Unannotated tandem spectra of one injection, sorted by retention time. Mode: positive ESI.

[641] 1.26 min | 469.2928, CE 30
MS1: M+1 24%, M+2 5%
61.951 [0.26] 92.101 [0.35] 92.105 [0.62] 313.935 [0.34] 351.095 [0.31] 469.291 [1.00]

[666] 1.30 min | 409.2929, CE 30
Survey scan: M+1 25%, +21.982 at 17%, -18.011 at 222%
52.998 [0.15] 66.055 [0.16] 92.104 [0.34] 173.795 [0.22] 409.294 [1.00]

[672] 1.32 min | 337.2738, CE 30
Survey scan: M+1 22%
67.055 [0.83] 69.071 [0.57] 81.071 [0.96] 92.104 [0.79] 95.086 [1.00] 123.117 [0.70] 188.972 [0.53] 228.876 [0.49] 238.285 [0.44] 337.273 [0.74]

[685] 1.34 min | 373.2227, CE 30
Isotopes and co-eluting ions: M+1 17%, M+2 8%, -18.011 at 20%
59.061 [0.54] 68.086 [0.28] 92.103 [0.41] 92.946 [0.26] 105.960 [0.28] 114.139 [0.26] 211.045 [0.32] 279.107 [0.68] 299.221 [0.34] 308.181 [0.30] 331.174 [1.00]

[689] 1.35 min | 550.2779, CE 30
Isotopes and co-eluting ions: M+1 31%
56.049 [0.34] 119.904 [0.40] 129.054 [0.43] 173.081 [1.00]

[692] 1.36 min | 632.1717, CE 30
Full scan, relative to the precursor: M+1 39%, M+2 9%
67.037 [0.25] 92.104 [1.00] 109.903 [0.27] 184.789 [0.26] 571.178 [0.33] 573.158 [0.45] 632.169 [0.84]

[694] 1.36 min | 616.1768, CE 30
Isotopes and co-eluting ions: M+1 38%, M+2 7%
92.101 [0.25] 160.914 [0.21] 171.031 [0.23] 262.094 [0.26] 406.860 [0.24] 557.162 [0.68] 616.174 [1.00]

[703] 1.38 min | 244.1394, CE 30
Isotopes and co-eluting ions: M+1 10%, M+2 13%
92.102 [0.09] 101.009 [0.20] 114.072 [0.02] 119.019 [0.86] 124.024 [0.05] 137.029 [0.23] 142.035 [0.57] 143.055 [0.04] 160.045 [0.19] 161.066 [1.00] 179.041 [0.02] 179.076 [0.40] 184.082 [0.05] 193.008 [0.03] 202.093 [0.03] 220.215 [0.02]

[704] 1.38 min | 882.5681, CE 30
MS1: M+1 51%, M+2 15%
84.082 [0.20] 92.104 [0.19] 102.092 [1.00] 109.987 [0.18] 144.035 [0.19] 152.980 [0.23] 306.813 [0.20] 385.270 [0.21] 553.301 [0.24] 882.556 [0.40]

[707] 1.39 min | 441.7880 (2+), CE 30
73.756 [0.09] 81.070 [0.11] 84.081 [0.12] 92.101 [0.12] 92.106 [0.13] 93.233 [0.10] 102.092 [1.00] 123.117 [0.38] 134.351 [0.10] 140.914 [0.11] 140.925 [0.13] 193.380 [0.10] 194.206 [0.12] 202.107 [0.32] 216.123 [0.22] 234.178 [0.12] 246.495 [0.11] 284.186 [0.20] 334.727 [0.56] 441.787 [0.16]

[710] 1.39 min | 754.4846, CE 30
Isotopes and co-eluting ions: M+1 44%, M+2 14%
79.097 [0.25] 86.082 [0.24] 92.105 [1.00] 104.882 [0.33] 151.035 [0.31] 239.909 [0.30] 458.031 [0.31] 684.646 [0.33]

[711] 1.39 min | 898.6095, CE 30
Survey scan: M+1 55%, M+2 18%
66.044 [0.90] 111.094 [1.00] 212.227 [0.78] 240.226 [0.91] 249.180 [0.73] 563.699 [0.97] 763.602 [0.95]

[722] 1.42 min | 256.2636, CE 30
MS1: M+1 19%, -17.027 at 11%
90.112 [0.20] 196.082 [0.20] 256.262 [1.00]

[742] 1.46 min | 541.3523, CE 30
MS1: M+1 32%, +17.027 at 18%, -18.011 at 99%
56.839 [0.40] 61.049 [0.40] 68.634 [0.49] 71.536 [0.53] 80.630 [0.48] 82.284 [0.42] 92.101 [1.00] 92.106 [0.53] 169.524 [0.52]

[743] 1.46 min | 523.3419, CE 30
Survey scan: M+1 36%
78.019 [0.31] 92.102 [1.00] 122.089 [0.33] 138.136 [0.27] 467.280 [0.49] 473.556 [0.37] 523.339 [0.59]

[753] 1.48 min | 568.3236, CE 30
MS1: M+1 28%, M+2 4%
76.036 [0.35] 92.103 [0.58] 115.039 [0.53] 171.065 [0.41] 184.073 [1.00] 427.306 [0.90]

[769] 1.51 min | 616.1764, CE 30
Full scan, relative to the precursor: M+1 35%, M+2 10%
59.960 [0.20] 68.080 [0.21] 557.160 [0.57] 616.174 [1.00]

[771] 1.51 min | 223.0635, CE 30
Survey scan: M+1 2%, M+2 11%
57.071 [0.32] 92.102 [0.32] 123.905 [0.23] 149.023 [1.00] 174.166 [0.23] 223.063 [0.80]

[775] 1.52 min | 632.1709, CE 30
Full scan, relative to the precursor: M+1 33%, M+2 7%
92.102 [0.59] 144.097 [0.41] 196.193 [0.37] 286.190 [0.42] 296.362 [0.37] 533.768 [0.37] 573.151 [0.58] 576.730 [0.44] 632.171 [1.00]

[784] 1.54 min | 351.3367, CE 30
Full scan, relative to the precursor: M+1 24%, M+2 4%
55.597 [0.02] 58.775 [0.02] 59.061 [0.02] 60.631 [0.02] 74.407 [0.02] 92.101 [0.03] 129.787 [0.03] 138.457 [0.03] 351.337 [1.00]

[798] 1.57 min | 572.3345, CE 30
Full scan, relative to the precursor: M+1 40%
58.084 [0.14] 64.945 [0.15] 92.103 [0.44] 170.059 [0.16] 184.073 [1.00] 254.817 [0.16] 397.962 [0.21]

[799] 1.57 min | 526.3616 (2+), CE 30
91.055 [0.28] 134.730 [0.25] 135.081 [0.57] 162.969 [0.22] 193.511 [0.24] 202.105 [0.23] 209.118 [1.00] 251.165 [0.74] 288.423 [0.28] 299.165 [0.25] 385.272 [0.87] 476.318 [0.29] 526.360 [0.63] 727.079 [0.25]

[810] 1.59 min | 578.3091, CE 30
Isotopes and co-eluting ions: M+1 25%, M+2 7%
81.893 [0.86] 96.074 [0.86] 129.054 [0.88] 129.092 [1.00]

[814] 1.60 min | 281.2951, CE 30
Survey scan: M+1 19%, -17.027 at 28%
92.103 [0.01] 281.295 [1.00]

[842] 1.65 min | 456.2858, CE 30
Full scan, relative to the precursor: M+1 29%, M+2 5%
59.061 [1.00] 92.103 [0.33] 129.883 [0.08] 153.980 [0.10] 316.176 [0.12]

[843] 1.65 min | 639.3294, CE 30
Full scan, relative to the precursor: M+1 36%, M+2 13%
52.623 [0.48] 54.859 [0.44] 56.875 [0.45] 59.753 [0.41] 62.515 [0.49] 101.825 [0.49] 104.760 [0.47] 128.653 [0.47] 161.449 [0.60] 408.545 [0.58] 480.697 [0.63] 639.327 [1.00]

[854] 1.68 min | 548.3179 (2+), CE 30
76.705 [0.11] 94.793 [0.13] 104.107 [0.18] 109.134 [0.13] 128.374 [0.12] 168.682 [0.11] 177.595 [0.12] 184.073 [1.00] 192.393 [0.13] 222.411 [0.12] 224.553 [0.13] 309.955 [0.12] 460.121 [0.14] 490.621 [0.12] 526.206 [0.12]

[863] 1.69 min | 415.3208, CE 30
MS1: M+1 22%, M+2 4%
59.061 [1.00] 69.064 [0.29] 85.094 [0.29] 92.103 [0.70] 119.086 [0.70] 307.215 [0.32] 415.321 [1.00]

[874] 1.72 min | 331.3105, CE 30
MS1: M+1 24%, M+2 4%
86.960 [0.01] 233.172 [0.02] 331.310 [1.00]

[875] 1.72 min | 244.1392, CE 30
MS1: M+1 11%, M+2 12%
92.104 [0.07] 95.913 [0.02] 101.009 [0.24] 115.860 [0.02] 119.019 [1.00] 124.024 [0.06] 137.029 [0.28] 142.035 [0.56] 143.055 [0.05] 160.045 [0.16] 161.066 [0.90] 179.076 [0.51] 184.081 [0.07]

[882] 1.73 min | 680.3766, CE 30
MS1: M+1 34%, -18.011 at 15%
57.070 [0.35] 92.105 [0.57] 111.037 [0.27] 137.060 [0.78] 184.073 [1.00] 341.305 [0.50] 450.509 [0.35] 477.357 [0.45] 587.037 [0.34] 605.682 [0.37] 643.034 [0.44]

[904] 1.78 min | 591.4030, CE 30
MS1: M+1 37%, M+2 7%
59.061 [1.00] 92.102 [0.02]

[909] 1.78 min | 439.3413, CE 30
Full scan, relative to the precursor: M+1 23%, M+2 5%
52.062 [0.39] 57.071 [0.42] 59.061 [0.91] 67.988 [0.41] 71.050 [1.00] 80.116 [0.41] 99.045 [0.88] 262.252 [0.50] 439.339 [0.61]

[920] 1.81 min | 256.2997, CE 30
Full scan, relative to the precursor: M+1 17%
57.071 [0.06] 93.940 [0.05] 133.068 [0.05] 199.950 [0.06] 256.299 [1.00]

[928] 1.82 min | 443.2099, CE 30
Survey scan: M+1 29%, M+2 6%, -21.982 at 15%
59.061 [0.10] 67.055 [0.29] 92.103 [0.12] 226.986 [0.17] 236.954 [0.08] 239.022 [0.11] 242.981 [0.08] 244.996 [0.17] 255.017 [0.72] 257.033 [0.12] 263.007 [0.10] 271.012 [0.17] 273.027 [0.58] 289.022 [0.15] 291.038 [0.10] 295.048 [0.07] 307.085 [0.21] 323.079 [1.00] 339.076 [0.13] 341.089 [0.20] 357.086 [0.15] 443.210 [0.31]

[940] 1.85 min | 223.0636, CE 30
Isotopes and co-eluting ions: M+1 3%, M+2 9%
92.101 [0.80] 92.106 [0.63] 98.976 [0.41] 119.879 [0.33] 149.023 [1.00] 223.064 [0.78]

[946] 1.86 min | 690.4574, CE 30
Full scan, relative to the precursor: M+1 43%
85.029 [0.12] 92.101 [0.06] 184.073 [0.06] 203.106 [0.10] 219.175 [0.04] 221.116 [0.24] 259.148 [0.02] 259.169 [1.00] 267.122 [0.06] 277.177 [0.04] 323.186 [0.08] 395.243 [0.12] 543.295 [0.14] 599.353 [0.10]

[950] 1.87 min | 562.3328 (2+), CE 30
86.097 [0.04] 91.381 [0.03] 92.101 [0.04] 139.112 [0.10] 148.859 [0.03] 151.682 [0.04] 162.021 [0.10] 163.432 [0.03] 166.277 [0.03] 179.048 [0.10] 184.073 [1.00] 202.926 [0.04] 233.058 [0.05] 299.107 [0.04] 319.338 [0.04] 642.479 [0.04]

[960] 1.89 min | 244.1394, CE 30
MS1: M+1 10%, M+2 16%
60.972 [0.03] 92.101 [0.11] 101.009 [0.22] 119.019 [1.00] 124.024 [0.09] 137.029 [0.28] 142.035 [0.65] 143.056 [0.04] 160.046 [0.14] 161.066 [0.92] 179.076 [0.51] 184.082 [0.04] 236.980 [0.04]

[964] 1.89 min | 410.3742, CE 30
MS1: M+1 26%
59.061 [1.00] 76.082 [0.15] 144.156 [0.15] 282.745 [0.22]

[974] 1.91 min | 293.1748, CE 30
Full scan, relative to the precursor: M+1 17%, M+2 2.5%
101.060 [0.17] 102.097 [0.15] 237.112 [0.42] 293.173 [1.00]

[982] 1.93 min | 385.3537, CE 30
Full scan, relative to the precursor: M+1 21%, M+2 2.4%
55.020 [0.02] 59.061 [1.00] 82.902 [0.03] 92.082 [0.02] 92.101 [0.06] 92.106 [0.05] 148.065 [0.03] 232.853 [0.03] 303.271 [0.03] 372.670 [0.03]

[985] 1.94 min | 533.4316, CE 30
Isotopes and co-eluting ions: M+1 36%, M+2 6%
56.065 [0.03] 59.061 [0.03] 92.104 [0.05] 113.099 [0.04] 533.431 [1.00]

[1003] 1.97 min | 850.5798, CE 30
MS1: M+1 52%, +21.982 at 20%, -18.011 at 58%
86.097 [0.12] 86.110 [0.05] 92.100 [0.06] 92.105 [0.11] 136.118 [0.06] 184.073 [1.00] 503.205 [0.05] 656.547 [0.06]

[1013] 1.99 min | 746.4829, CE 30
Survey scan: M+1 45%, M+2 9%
83.050 [0.45] 92.100 [0.48] 92.105 [0.51] 96.116 [0.27] 163.111 [0.56] 173.081 [0.90] 173.095 [0.27] 184.073 [0.77] 219.175 [0.30] 267.124 [0.56] 321.133 [1.00] 323.189 [0.28] 339.142 [0.90] 377.194 [0.74] 395.208 [0.55] 430.203 [0.29] 471.238 [0.38] 487.193 [0.97] 527.295 [0.41] 543.258 [0.68] 592.975 [0.28] 599.320 [0.73]

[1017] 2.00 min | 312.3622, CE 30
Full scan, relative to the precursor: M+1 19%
74.061 [0.08] 92.102 [0.22] 101.022 [0.06] 253.887 [0.06] 283.282 [0.13] 312.362 [1.00]

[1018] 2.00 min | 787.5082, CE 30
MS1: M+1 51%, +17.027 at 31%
59.061 [1.00] 92.102 [0.84] 184.075 [0.31] 227.891 [0.25] 244.960 [0.24] 283.029 [0.26] 322.779 [0.30] 390.326 [0.24] 576.785 [0.25]

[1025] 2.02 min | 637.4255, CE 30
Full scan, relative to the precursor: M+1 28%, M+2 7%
59.061 [1.00] 67.919 [0.04] 92.104 [0.24] 184.073 [0.19] 236.899 [0.05] 259.170 [0.14] 508.407 [0.05] 578.553 [0.05]

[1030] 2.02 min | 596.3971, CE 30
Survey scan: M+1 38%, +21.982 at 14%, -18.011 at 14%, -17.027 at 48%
54.206 [0.36] 145.937 [0.52] 166.611 [0.60] 175.237 [0.45] 192.597 [0.47] 200.672 [0.55] 505.296 [1.00]

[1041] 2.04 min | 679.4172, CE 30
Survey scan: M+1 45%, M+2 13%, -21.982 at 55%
54.999 [0.02] 171.898 [0.02] 184.073 [0.03] 282.715 [0.02] 299.122 [0.02] 679.418 [1.00]

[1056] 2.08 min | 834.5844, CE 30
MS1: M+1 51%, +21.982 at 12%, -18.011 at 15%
86.097 [0.06] 92.102 [0.06] 125.000 [0.03] 184.073 [1.00] 191.816 [0.02] 207.134 [0.02] 344.335 [0.03]

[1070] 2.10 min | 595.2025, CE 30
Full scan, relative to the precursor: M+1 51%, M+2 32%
59.061 [1.00] 84.326 [0.02] 153.054 [0.03] 172.232 [0.03] 194.281 [0.03] 247.535 [0.03]

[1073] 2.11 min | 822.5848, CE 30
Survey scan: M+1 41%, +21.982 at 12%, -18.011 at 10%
72.897 [0.03] 86.097 [0.04] 92.101 [0.12] 92.107 [0.07] 109.018 [0.04] 113.945 [0.03] 184.073 [1.00] 320.846 [0.05] 385.823 [0.04] 465.785 [0.04] 631.604 [0.04] 643.899 [0.04] 697.776 [0.04]

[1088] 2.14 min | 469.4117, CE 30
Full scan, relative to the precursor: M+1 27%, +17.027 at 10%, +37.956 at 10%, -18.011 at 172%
59.061 [1.00] 91.993 [0.28] 92.102 [0.64] 257.309 [0.27]

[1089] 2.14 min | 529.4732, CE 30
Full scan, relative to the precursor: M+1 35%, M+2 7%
57.071 [0.10] 59.061 [0.04] 92.104 [0.06] 137.060 [0.18] 175.112 [0.10] 281.295 [1.00] 357.011 [0.02] 529.472 [0.03]

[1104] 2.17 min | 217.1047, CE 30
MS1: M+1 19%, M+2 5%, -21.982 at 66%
54.970 [0.05] 92.104 [0.08] 111.045 [0.06] 129.861 [0.05] 175.999 [0.07] 217.104 [1.00]

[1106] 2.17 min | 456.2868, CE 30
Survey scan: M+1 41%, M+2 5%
59.061 [0.76] 133.004 [0.41] 149.156 [0.40] 174.031 [0.50] 192.042 [1.00] 193.226 [0.43] 210.786 [0.37] 340.178 [0.42]

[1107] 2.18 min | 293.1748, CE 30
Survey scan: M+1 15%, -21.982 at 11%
62.036 [0.10] 129.838 [0.11] 209.118 [0.19] 237.111 [0.18] 282.741 [0.15] 293.174 [1.00]

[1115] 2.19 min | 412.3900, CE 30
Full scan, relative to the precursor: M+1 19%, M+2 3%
56.910 [0.08] 59.061 [1.00] 59.986 [0.08] 92.106 [0.28] 164.842 [0.10]

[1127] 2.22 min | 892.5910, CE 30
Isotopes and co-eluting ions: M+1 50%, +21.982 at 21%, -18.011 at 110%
92.103 [0.14] 128.029 [0.12] 141.923 [0.14] 184.073 [1.00] 275.299 [0.13] 362.311 [0.14] 377.282 [0.14] 543.075 [0.14] 726.833 [0.15] 816.217 [0.13]

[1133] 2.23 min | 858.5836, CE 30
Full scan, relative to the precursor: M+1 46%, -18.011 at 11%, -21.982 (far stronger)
81.958 [0.06] 86.097 [0.25] 92.103 [0.26] 146.982 [0.07] 181.003 [0.07] 184.073 [1.00] 291.232 [0.07] 391.258 [0.07] 493.729 [0.07] 675.516 [0.74] 799.506 [0.13]

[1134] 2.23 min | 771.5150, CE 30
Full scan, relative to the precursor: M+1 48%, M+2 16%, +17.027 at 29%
59.061 [1.00] 65.012 [0.06] 75.961 [0.06] 92.101 [0.13] 92.106 [0.10] 178.032 [0.07] 184.073 [0.10] 237.756 [0.08] 462.440 [0.08] 497.487 [0.07] 622.050 [0.07]

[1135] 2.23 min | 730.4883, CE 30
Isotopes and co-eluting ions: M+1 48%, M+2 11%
92.104 [0.29] 106.051 [0.13] 146.846 [0.11] 164.915 [0.12] 184.074 [0.53] 219.173 [0.18] 323.148 [1.00] 379.211 [0.50] 415.171 [0.27] 511.187 [0.15] 527.266 [0.13]

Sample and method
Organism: Homo sapiens
MS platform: Thermo Q Exactive Orbitrap
Material: cultured CD34+-derived reticulocytes
Method: lipidomics, positive mode
Extract: MeOH:MeCN:H2O (5:3:2)
Title: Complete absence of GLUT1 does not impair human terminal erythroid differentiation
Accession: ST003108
